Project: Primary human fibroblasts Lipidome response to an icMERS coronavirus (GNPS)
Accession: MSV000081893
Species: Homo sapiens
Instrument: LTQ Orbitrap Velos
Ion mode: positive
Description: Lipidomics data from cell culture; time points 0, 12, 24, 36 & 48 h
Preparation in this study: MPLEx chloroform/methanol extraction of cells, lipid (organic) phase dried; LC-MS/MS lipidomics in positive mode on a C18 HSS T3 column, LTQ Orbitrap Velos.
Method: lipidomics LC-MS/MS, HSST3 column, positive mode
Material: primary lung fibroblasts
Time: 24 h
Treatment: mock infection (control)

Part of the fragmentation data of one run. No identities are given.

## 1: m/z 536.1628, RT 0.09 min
- Main peaks: 149.045, 281.051, 299.062, 415.036
- Other peaks: 147.066, 167.055, 221.084, 223.063, 225.043, 239.095, 326.965, 341.017, 344.976, 355.069, 359.028, 503.107

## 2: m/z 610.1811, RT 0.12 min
- Main peaks: 221.084, 285.009, 355.070
- Other peaks: 149.045, 167.055, 225.043, 239.095, 266.999, 281.051, 299.061, 344.976, 400.984, 415.036, 418.995

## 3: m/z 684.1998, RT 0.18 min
- Main peaks: 149.045, 221.084, 225.042, 285.009, 341.017, 355.069, 359.028
- Other peaks: 167.055, 223.062, 239.094, 266.999, 281.051, 299.061, 324.985, 342.996, 400.984, 418.995, 429.088, 475.001

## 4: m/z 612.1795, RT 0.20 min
- Main peaks: 221.084, 285.009, 355.069, 356.070, 357.067
- Other peaks: 149.045, 167.055, 222.084, 223.080, 239.094, 241.091, 281.050, 283.048, 286.009, 287.006, 299.061, 300.062, 301.058, 346.972, 402.981, 417.034, 420.993

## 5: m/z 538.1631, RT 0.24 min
- Main peaks: 149.045, 281.051, 283.048, 299.061, 300.062, 301.058, 346.974, 417.034
- Other peaks: 150.044, 151.041, 167.055, 221.084, 223.065, 282.051, 343.016, 344.975, 345.976, 359.027, 360.029, 361.025, 415.036, 416.036

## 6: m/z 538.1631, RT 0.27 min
- Main peaks: 505.153, 521.182
- Other peaks: 281.033, 282.034, 283.043, 504.238, 520.355, 522.059

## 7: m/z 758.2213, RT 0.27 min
- Main peaks: 149.044, 221.084, 281.051, 299.061, 341.017, 355.069, 359.028, 415.036, 429.088
- Other peaks: 147.065, 167.055, 207.030, 223.063, 225.042, 239.094, 285.009, 295.103, 344.976, 475.004, 503.105

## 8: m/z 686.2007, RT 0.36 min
- Main peaks: 149.045, 221.084, 225.042, 239.094, 299.061, 341.016, 342.018, 343.016, 355.069, 356.068, 357.068, 359.028, 360.029, 361.025, 429.089, 431.085
- Other peaks: 167.055, 223.079, 285.009, 287.005, 301.060, 430.086

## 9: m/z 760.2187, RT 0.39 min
- Main peaks: 149.044, 221.084, 225.043, 239.095, 281.051, 283.048, 299.061, 300.062, 301.057, 341.015, 355.069, 356.070, 357.066, 359.027, 360.026, 361.025, 415.036, 416.035, 417.034, 431.087
- Other peaks: 167.055, 282.051

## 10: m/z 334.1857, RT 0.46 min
- Main peaks: 99.026, 113.116, 157.189, 169.157, 171.114, 220.794, 298.353, 316.348, 317.225
- Other peaks: 100.055, 101.121, 115.074, 132.093, 141.094, 149.044, 174.052, 178.149, 181.084, 246.277, 257.194, 290.125, 325.198

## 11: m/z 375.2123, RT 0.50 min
- Main peaks: 315.050, 317.085, 331.154, 357.219, 358.227
- Other peaks: 249.271, 255.199, 260.023, 263.139, 270.964, 287.233, 291.293, 292.980, 303.195, 311.351, 327.219, 332.097, 333.279, 335.955, 339.165, 340.320, 346.385

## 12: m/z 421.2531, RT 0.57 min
- Main peaks: 361.179, 363.103, 376.413, 377.155, 385.407, 403.243, 404.281
- Other peaks: 114.905, 180.979, 215.164, 232.224, 237.189, 291.040, 293.287, 304.965, 321.296, 334.333, 378.223, 386.415, 399.837, 405.384, 412.818

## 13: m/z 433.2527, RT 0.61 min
- Main peaks: 98.984, 210.950
- Other peaks: 208.953, 212.946, 320.919, 322.915

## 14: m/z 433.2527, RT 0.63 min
- Main peaks: 320.909, 322.914
- Other peaks: 208.892, 210.971, 212.949, 247.223, 271.136, 293.151, 319.003, 321.930, 323.976, 335.247, 343.127, 345.107, 347.053, 360.945, 372.972, 375.185, 387.194, 397.058, 415.167, 416.351

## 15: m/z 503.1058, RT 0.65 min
- Main peaks: 281.008, 415.093, 485.245
- Other peaks: 221.152, 299.135, 299.786, 309.137, 313.218, 341.092, 373.362, 383.082, 413.132, 425.050, 441.155, 442.923, 445.222, 446.148, 458.762, 459.422, 467.402, 486.063, 491.655

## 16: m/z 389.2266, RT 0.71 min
- Main peaks: 327.089, 331.379, 345.061, 353.069, 371.134, 372.108
- Other peaks: 158.110, 189.068, 195.159, 197.212, 231.804, 233.205, 259.883, 277.028, 306.253, 310.008, 315.259, 329.070, 332.213, 344.195, 354.210, 369.090

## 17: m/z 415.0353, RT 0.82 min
- Main peaks: 267.081, 397.234, 398.281
- Other peaks: 209.144, 231.252, 255.225, 256.302, 270.279, 283.243, 301.076, 327.117, 328.129, 341.228, 351.311, 355.285, 364.086, 369.365, 370.970, 372.205, 379.245, 381.245, 396.272

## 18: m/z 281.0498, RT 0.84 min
- Main peaks: 281.050
- Other peaks: 95.085, 106.872, 109.101, 123.080, 127.004, 128.044, 135.127, 153.092, 206.877, 235.132, 236.946, 245.156, 254.942, 260.936, 263.127, 263.163, 263.201

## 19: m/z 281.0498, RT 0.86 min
- Main peaks: 263.190
- Other peaks: 104.999, 125.108, 167.043, 169.129, 175.181, 181.076, 193.073, 197.243, 203.181, 207.101, 209.104, 219.151, 221.041, 223.152, 226.273, 235.250, 236.262, 237.047, 245.171, 253.132, 264.158

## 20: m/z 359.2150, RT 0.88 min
- Main peaks: 341.136, 342.145
- Other peaks: 94.977, 99.068, 139.182, 199.057, 211.166, 219.110, 229.142, 255.219, 275.200, 283.279, 288.067, 297.246, 299.185, 301.204, 303.279, 314.096, 315.203, 315.902, 321.719, 343.000

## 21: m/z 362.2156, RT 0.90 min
- Main peaks: 232.197, 345.261
- Other peaks: 97.075, 135.123, 137.976, 161.164, 224.012, 233.061, 263.019, 265.070, 277.138, 290.839, 299.305, 302.152, 303.089, 315.138, 317.116, 318.148, 319.042, 326.307, 327.194, 347.385

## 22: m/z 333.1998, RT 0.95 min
- Main peaks: 289.097, 315.173, 316.123
- Other peaks: 165.133, 181.167, 189.019, 190.933, 201.193, 213.110, 221.122, 232.017, 235.041, 252.134, 255.191, 269.851, 273.060, 287.087, 290.185, 291.314, 291.998, 297.277, 305.354

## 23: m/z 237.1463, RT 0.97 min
- Main peaks: 219.103
- Other peaks: 109.109, 153.171, 160.092, 163.079, 175.099, 177.216, 179.145, 181.217, 189.102, 191.191, 193.158, 195.091, 195.973, 201.214, 205.088, 209.149, 220.069

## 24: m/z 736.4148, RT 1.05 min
- Main peaks: 345.362, 412.271, 573.156, 579.196, 580.050, 632.347, 643.061, 649.893, 652.271, 664.186, 675.149, 676.237, 701.357, 704.688, 705.844, 718.234, 719.291, 727.338
- Other peaks: 531.215, 581.301, 606.970, 690.859

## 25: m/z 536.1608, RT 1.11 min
- Main peaks: 149.045, 281.051, 299.061, 415.036
- Other peaks: 147.065, 167.055, 221.084, 223.063, 225.042, 239.094, 326.965, 341.017, 344.975, 355.068, 359.028, 503.105

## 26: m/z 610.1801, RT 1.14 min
- Main peaks: 221.084, 285.009, 355.069
- Other peaks: 149.045, 167.055, 225.042, 239.094, 266.998, 281.051, 299.061, 344.975, 400.984, 415.036, 418.995, 489.054

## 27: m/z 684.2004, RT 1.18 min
- Main peaks: 149.044, 221.084, 225.042, 341.017, 355.069, 359.028, 429.088
- Other peaks: 167.055, 207.032, 223.063, 239.094, 266.998, 281.051, 285.009, 295.103, 299.061, 400.983, 415.035, 418.993, 475.003

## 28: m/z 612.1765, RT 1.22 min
- Main peaks: 221.084, 355.069, 356.069, 357.067
- Other peaks: 149.044, 151.041, 167.055, 222.084, 223.080, 239.094, 241.091, 281.050, 283.047, 285.009, 286.009, 287.006, 299.061, 300.062, 301.058, 402.982, 417.034, 420.992

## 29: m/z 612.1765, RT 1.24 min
- Main peaks: 355.079, 356.074, 357.057
- Other peaks: 221.104, 281.116, 282.042, 283.052, 371.300, 373.061, 491.181, 552.275, 579.227, 594.138, 595.216

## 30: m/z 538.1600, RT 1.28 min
- Main peaks: 149.045, 281.051, 283.048, 299.061, 300.062, 301.058, 417.034
- Other peaks: 150.044, 151.041, 167.055, 221.084, 223.064, 239.095, 282.051, 343.015, 344.974, 346.974, 359.028, 361.025, 415.035, 416.036, 505.104

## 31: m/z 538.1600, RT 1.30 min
- Main peaks: 505.101, 521.161
- Other peaks: 281.016, 282.028, 282.998, 522.267

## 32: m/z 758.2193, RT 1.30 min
- Main peaks: 149.044, 221.084, 225.042, 239.094, 281.051, 299.061, 341.017, 355.069, 359.028, 415.036
- Other peaks: 94.883, 147.065, 167.055, 223.063, 227.022, 285.009, 326.964, 344.976, 400.985, 429.088, 475.002, 503.107

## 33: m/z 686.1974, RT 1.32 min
- Main peaks: 149.045, 221.084, 225.043, 239.094, 341.017, 342.018, 343.015, 355.070, 356.070, 357.067, 359.028, 360.028, 361.025, 429.089, 430.088, 431.087
- Other peaks: 222.086, 223.079, 281.050, 285.010, 299.061, 402.981

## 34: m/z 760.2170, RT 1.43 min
- Main peaks: 149.045, 221.083, 225.043, 281.050, 283.048, 299.061, 300.061, 301.059, 355.069, 357.068, 359.028, 360.028, 361.026, 415.035, 417.034, 431.086
- Other peaks: 167.055, 239.094, 341.017, 343.015, 356.070, 416.036

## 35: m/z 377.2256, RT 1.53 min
- Main peaks: 359.236, 360.198
- Other peaks: 215.111, 247.191, 253.123, 261.139, 279.096, 291.214, 295.058, 302.808, 314.985, 316.262, 317.136, 317.927, 331.289, 332.117, 334.277, 336.744, 341.265, 342.257, 351.029, 356.940

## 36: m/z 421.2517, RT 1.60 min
- Main peaks: 376.745, 379.213, 403.341
- Other peaks: 111.111, 128.115, 155.036, 167.115, 261.240, 291.116, 294.108, 321.173, 333.295, 343.282, 361.139, 361.953, 363.213, 365.261, 368.330, 377.704, 385.303, 386.269, 404.278

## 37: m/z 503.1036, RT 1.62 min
- Main peaks: 281.011, 415.139, 485.214
- Other peaks: 221.114, 299.154, 341.114, 354.938, 371.283, 383.302, 387.379, 413.074, 421.381, 432.096, 442.925, 445.095, 459.041, 459.929, 461.083, 468.160, 469.085, 486.055, 486.953

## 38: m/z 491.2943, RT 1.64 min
- Main peaks: 404.173, 415.382, 428.795, 431.157, 433.143, 447.157, 456.320, 472.877, 473.513, 474.209
- Other peaks: 265.074, 349.328, 351.152, 363.046, 379.353, 383.202, 386.893, 403.038, 413.270, 417.295, 431.943, 434.489

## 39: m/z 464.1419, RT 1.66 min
- Main peaks: 447.159
- Other peaks: 171.140, 344.208, 401.220, 405.084, 419.320, 420.420, 429.258, 431.670, 442.804, 446.288

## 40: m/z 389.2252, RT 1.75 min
- Main peaks: 331.130, 371.307, 372.283
- Other peaks: 149.085, 193.201, 196.021, 229.043, 257.168, 269.131, 283.010, 296.325, 319.099, 326.259, 329.195, 330.091, 343.252, 345.165, 346.190, 347.355, 354.268, 368.719, 372.947

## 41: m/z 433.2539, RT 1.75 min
- Main peaks: 98.984, 210.949
- Other peaks: 208.953, 212.947, 320.918, 322.915

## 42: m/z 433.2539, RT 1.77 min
- Main peaks: 320.933, 322.934
- Other peaks: 208.927, 210.983, 275.043, 285.001, 318.910, 322.020, 324.115, 335.273, 340.069, 343.061, 345.117, 346.042, 351.226, 371.215, 373.105, 387.425, 389.107, 398.355, 415.249, 416.282

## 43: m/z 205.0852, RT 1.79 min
- Main peaks: 187.122
- Other peaks: 76.047, 90.973, 145.158, 148.128, 149.137, 193.901

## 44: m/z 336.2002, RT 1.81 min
- Main peaks: 301.236, 318.313, 319.337
- Other peaks: 97.109, 101.111, 113.112, 115.155, 120.941, 125.115, 131.129, 138.943, 149.145, 202.212, 213.086, 221.075, 243.229, 271.309, 274.166, 292.120, 294.948, 309.162, 313.138

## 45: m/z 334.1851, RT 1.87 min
- Main peaks: 97.121, 99.065, 113.145, 131.075, 167.083, 169.144, 289.232, 299.267, 316.206, 317.211
- Other peaks: 109.113, 111.094, 123.083, 137.156, 141.071, 171.166, 183.126, 204.151, 211.016, 241.245, 274.108, 275.172

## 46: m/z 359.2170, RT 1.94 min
- Main peaks: 299.124, 341.180, 342.163
- Other peaks: 122.997, 183.082, 227.162, 243.186, 247.224, 271.202, 285.181, 287.086, 287.860, 295.222, 296.143, 297.050, 301.072, 303.229, 303.971, 313.221, 323.273, 325.284, 327.290

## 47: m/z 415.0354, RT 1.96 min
- Main peaks: 327.091, 355.077, 397.333
- Other peaks: 209.213, 224.174, 255.303, 267.219, 268.187, 285.143, 295.744, 319.165, 325.868, 339.261, 341.036, 352.274, 354.290, 371.054, 372.048, 374.832, 380.318, 387.393, 398.221

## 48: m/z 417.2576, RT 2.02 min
- Main peaks: 329.181, 357.212, 399.176, 400.150
- Other peaks: 227.188, 287.307, 299.350, 319.099, 327.094, 332.257, 333.229, 334.995, 354.941, 358.988, 371.371, 373.276, 374.139, 381.426, 382.243, 384.189, 389.089, 401.141

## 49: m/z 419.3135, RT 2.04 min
- Main peaks: 127.097, 275.150, 293.214, 401.220, 402.121
- Other peaks: 123.054, 149.055, 165.038, 233.091, 271.137, 295.250, 303.226, 312.920, 320.677, 331.160, 345.216, 359.103, 361.312, 373.368, 376.094, 377.125, 383.358

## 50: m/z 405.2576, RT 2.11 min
- Main peaks: 387.171, 388.191
- Other peaks: 113.056, 162.907, 201.113, 223.267, 243.140, 261.295, 275.264, 277.088, 293.247, 306.127, 314.277, 316.245, 345.151, 347.204, 349.059, 359.351, 360.826, 363.134, 370.305, 375.258

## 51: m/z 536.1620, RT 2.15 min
- Main peaks: 149.045, 281.051, 299.061, 415.036
- Other peaks: 147.065, 167.055, 221.084, 223.063, 225.042, 239.094, 326.965, 341.017, 344.976, 355.070, 359.028, 503.105

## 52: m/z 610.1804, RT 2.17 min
- Main peaks: 221.084, 285.009, 355.069
- Other peaks: 149.045, 167.055, 225.042, 239.094, 266.998, 281.051, 299.061, 344.976, 400.984, 415.036, 418.995, 489.055

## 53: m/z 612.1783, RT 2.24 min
- Main peaks: 149.045, 167.055, 221.084, 223.080, 239.095, 281.051, 283.047, 285.009, 286.009, 287.006, 299.061, 301.058, 355.069, 356.069, 357.067, 402.981
- Other peaks: 151.041, 222.084, 282.051, 300.062, 346.973, 420.991

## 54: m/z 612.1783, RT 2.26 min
- Main peaks: 355.103, 356.114, 357.118
- Other peaks: 221.108, 223.258, 281.126, 282.045, 283.116, 371.194, 373.115, 579.192, 594.380, 595.351

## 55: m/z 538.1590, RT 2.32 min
- Main peaks: 149.045, 281.051, 283.048, 299.061, 300.062, 301.058, 417.034
- Other peaks: 150.043, 151.041, 167.055, 221.084, 223.065, 282.051, 343.014, 344.974, 345.974, 346.973, 359.028, 361.025, 415.035, 416.035, 505.105

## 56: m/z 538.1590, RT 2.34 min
- Main peaks: 505.198, 521.210
- Other peaks: 281.157, 282.048, 283.079, 520.134

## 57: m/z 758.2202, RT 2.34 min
- Main peaks: 149.045, 221.084, 225.042, 281.051, 299.061, 341.017, 355.069, 359.028, 415.036
- Other peaks: 147.065, 167.055, 207.032, 223.064, 239.094, 285.009, 295.102, 311.756, 326.964, 344.975, 400.977, 429.088, 475.002

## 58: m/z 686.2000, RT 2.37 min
- Main peaks: 149.045, 221.084, 225.043, 239.094, 341.017, 343.016, 355.070, 356.071, 357.067, 359.028, 360.028, 361.025, 431.086
- Other peaks: 167.055, 223.079, 285.009, 287.005, 299.062, 301.059, 342.017, 429.088, 430.089

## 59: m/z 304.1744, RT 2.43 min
- Main peaks: 286.131, 287.230
- Other peaks: 100.872, 105.046, 113.082, 134.082, 141.180, 143.062, 159.059, 168.094, 171.164, 224.212, 227.213, 233.146, 244.177, 245.161, 271.919, 279.321

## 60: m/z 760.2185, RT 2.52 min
- Main peaks: 149.045, 221.084, 225.042, 239.094, 281.051, 299.061, 300.062, 301.059, 341.017, 355.069, 357.067, 359.028, 360.028, 361.026, 415.036, 417.034
- Other peaks: 167.055, 282.051, 283.047, 343.014, 344.975, 416.037

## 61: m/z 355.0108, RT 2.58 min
- Main peaks: 267.133, 308.949, 311.249, 336.339, 337.219
- Other peaks: 102.990, 155.202, 161.157, 162.037, 219.241, 247.128, 255.250, 257.146, 281.263, 295.229, 310.128, 313.716, 318.287, 319.233, 323.213, 338.170, 346.403

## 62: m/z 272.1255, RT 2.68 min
- Main peaks: 226.105, 254.125, 255.119
- Other peaks: 116.124, 142.127, 154.117, 156.142, 172.201, 174.202, 190.160, 192.098, 198.079, 208.159, 212.167, 216.076, 225.092, 227.177, 228.141, 236.158, 237.139, 240.131, 244.156

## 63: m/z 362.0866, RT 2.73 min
- Main peaks: 136.060, 299.211, 317.291, 327.177, 343.255, 344.281, 345.274
- Other peaks: 139.038, 281.270, 282.278, 285.148, 288.294, 298.202, 300.325, 302.253, 304.088, 309.094, 316.257, 318.275, 326.333, 330.194, 352.703
